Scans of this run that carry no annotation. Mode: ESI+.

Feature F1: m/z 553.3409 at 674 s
217.0379 11
297.2410 6
441.5270 21
442.4414 8
456.0755 7
487.5099 7
497.5357 100
498.5417 38
550.9095 17
551.6466 10

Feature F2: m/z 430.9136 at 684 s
91.0238 7
144.8792 7
159.0460 23
184.9844 7
227.0692 100
228.0748 6
295.0909 9
321.0435 6
364.0117 7
427.5099 7

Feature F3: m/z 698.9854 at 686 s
159.0481 10
227.0679 100
287.7379 7
363.1160 29
431.1378 40
499.1514 12
567.1840 25
635.2106 9
697.0067 10
697.2611 9

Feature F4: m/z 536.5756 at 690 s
159.0485 74
227.0647 51
308.9688 48
441.5206 100
442.5263 69
445.4389 46
470.0700 44
472.0382 44
528.7841 51
533.6171 56

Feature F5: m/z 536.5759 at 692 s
222.0748 81
227.0143 79
331.3275 88
371.2408 79
377.4649 85
444.4760 100
447.9746 71
471.8966 71
491.4559 90
533.4510 79

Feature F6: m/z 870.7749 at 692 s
144.9565 10
159.0024 15
201.0035 10
227.0081 100
431.0259 26
499.0355 14
567.0394 15
703.0504 13
867.7899 15
869.0266 10

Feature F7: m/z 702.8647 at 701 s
159.0453 39
160.0499 11
227.0682 100
363.1132 25
431.1372 77
433.1357 20
499.1620 26
567.1887 15
635.1945 21
699.3495 15

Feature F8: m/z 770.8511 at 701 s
159.0454 31
227.0690 100
228.0704 13
363.1126 40
364.1181 17
431.1335 35
499.1607 75
567.1841 52
635.2045 36
703.2135 12

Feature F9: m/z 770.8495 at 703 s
159.0456 49
227.0700 100
363.1136 25
431.1362 18
499.1581 47
567.1816 28
569.1806 14
635.1972 20
636.1965 11
729.9131 13

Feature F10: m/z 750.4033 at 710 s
159.0440 14
227.0658 15
431.1275 14
696.7003 9
709.7397 100
710.7471 67
711.7438 41
712.7479 24
747.2177 17
748.2390 15

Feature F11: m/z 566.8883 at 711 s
159.0480 44
160.1227 10
227.0672 100
295.0945 40
363.1144 65
364.1198 16
431.1348 38
432.1275 10
499.1685 11
564.9003 12

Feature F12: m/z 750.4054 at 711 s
227.0663 27
448.1245 8
653.6716 8
694.7317 9
709.7465 100
710.7504 57
711.7444 60
712.7486 19
747.2443 13
748.2379 13

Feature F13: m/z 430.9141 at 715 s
91.0262 8
159.0469 31
205.2435 6
227.0675 100
228.0715 13
229.0754 8
296.0874 6
321.0342 6
363.1152 13
387.1698 8

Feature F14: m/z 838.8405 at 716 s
159.0445 26
227.0689 100
363.1128 17
431.1376 57
499.1610 23
567.1821 39
635.1937 20
703.2210 36
771.2552 14
772.2252 11

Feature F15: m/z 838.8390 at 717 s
227.0698 100
295.0972 17
318.1353 10
363.1156 26
431.1384 38
499.1636 12
567.1794 26
635.2039 15
636.2040 9
703.2314 24

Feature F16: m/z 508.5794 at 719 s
227.0701 55
363.1204 60
371.3689 55
390.0527 44
441.5288 91
442.5339 100
486.3022 48
492.7997 81
499.1045 48
499.1578 51

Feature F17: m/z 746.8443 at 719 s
653.6580 4
709.7490 100
710.7540 31
711.7499 18

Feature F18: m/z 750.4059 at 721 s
693.7064 4
709.7489 100
710.7535 38
711.7498 49
712.7529 21
713.7584 4

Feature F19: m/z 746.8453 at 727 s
201.0561 4
431.1374 4
487.4395 4
693.7056 5
709.7471 100
710.7495 33
711.7537 11

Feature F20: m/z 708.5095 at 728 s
201.0533 14
227.0658 19
431.1345 16
495.5255 100
496.5291 25
551.6158 35
552.6129 15
608.7023 15
663.7962 36
664.7941 39

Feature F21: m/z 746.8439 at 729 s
227.0682 17
295.0858 7
363.1237 6
407.9753 6
693.7085 10
695.7095 6
709.7470 100
710.7460 39
711.7513 22
745.0363 7

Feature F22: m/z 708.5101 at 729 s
227.0692 11
363.1142 12
439.4293 22
495.5242 100
496.5316 29
551.6187 50
552.6222 21
607.7068 13
663.8040 75
664.8021 36

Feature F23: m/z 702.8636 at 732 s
113.1045 8
159.0461 38
227.0676 100
295.0917 9
363.1095 35
365.1293 12
430.8217 8
431.1378 86
499.1626 20
567.1807 19

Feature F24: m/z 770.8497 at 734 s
159.0468 39
227.0683 100
244.0761 11
363.1163 30
431.1374 41
432.1414 11
499.1592 47
500.1543 14
567.1841 31
635.2024 20

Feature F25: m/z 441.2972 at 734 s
191.1975 70
308.3539 70
315.3204 65
345.0300 65
371.3590 95
389.9023 75
415.9636 59
438.7269 100
438.9883 71
439.6834 68

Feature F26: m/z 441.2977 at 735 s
139.0697 38
227.0652 37
292.8902 40
307.1313 36
323.3731 34
350.2005 34
371.3315 43
438.4609 66
438.7306 95
439.7362 100

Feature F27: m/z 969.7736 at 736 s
159.0403 16
227.0693 100
269.1230 12
363.1129 40
431.1431 19
499.1667 18
567.1790 18
669.5106 12
671.5134 15
771.2601 19

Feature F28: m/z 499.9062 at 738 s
157.0687 6
159.0440 21
227.0692 100
229.0698 5
295.0957 5
363.1140 29
364.1270 7
389.0490 5
496.8325 17
497.8291 6

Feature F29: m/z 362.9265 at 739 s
101.0429 7
110.0050 5
159.0460 78
160.0498 5
227.0686 100
229.0730 5
293.7055 5
319.2551 5
360.4236 12
361.4238 9

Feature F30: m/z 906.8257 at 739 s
159.0479 26
227.0680 100
363.1146 23
499.1648 18
567.1737 22
635.2000 29
703.2307 18
771.2563 23
904.0235 33
905.0323 35

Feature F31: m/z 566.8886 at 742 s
159.0472 34
175.1234 6
227.0687 91
295.0908 27
363.1139 100
364.1152 12
395.0889 6
431.1376 73
432.1366 11
522.8243 8

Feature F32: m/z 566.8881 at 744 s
91.0213 8
159.0456 24
227.0680 100
228.0704 9
229.0759 7
295.0948 19
363.1112 83
431.1347 67
432.1395 17
499.1573 7

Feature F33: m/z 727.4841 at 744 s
227.0666 10
274.2045 4
651.7557 4
685.7836 100
686.7888 57
687.7867 21

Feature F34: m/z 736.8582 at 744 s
159.0488 12
227.0671 100
257.2621 12
363.1088 33
397.4489 12
431.1367 37
499.1594 25
567.1794 21
711.3051 13
736.8635 16

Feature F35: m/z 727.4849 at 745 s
123.1130 8
137.0782 6
227.0663 24
454.1271 7
549.5897 7
561.7824 6
685.7868 100
686.7905 61
687.7784 22
688.8070 10

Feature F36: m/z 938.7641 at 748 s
159.0052 17
227.0075 100
363.0182 19
431.0276 29
522.7382 16
585.3885 12
611.6365 10
635.0316 18
703.0424 10
771.0403 18

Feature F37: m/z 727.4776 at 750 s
158.9589 8
226.9528 25
294.9463 13
320.8688 16
362.9408 8
633.5575 8
685.4365 100
686.4358 49
688.4413 10
727.4871 12

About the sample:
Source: Cyanobacteria
MS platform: maXis
Preparation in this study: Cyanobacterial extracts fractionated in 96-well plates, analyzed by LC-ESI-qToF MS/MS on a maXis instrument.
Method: LC-ESI-qToF MS/MS, maXis
Data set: Cyanobacteria
Repository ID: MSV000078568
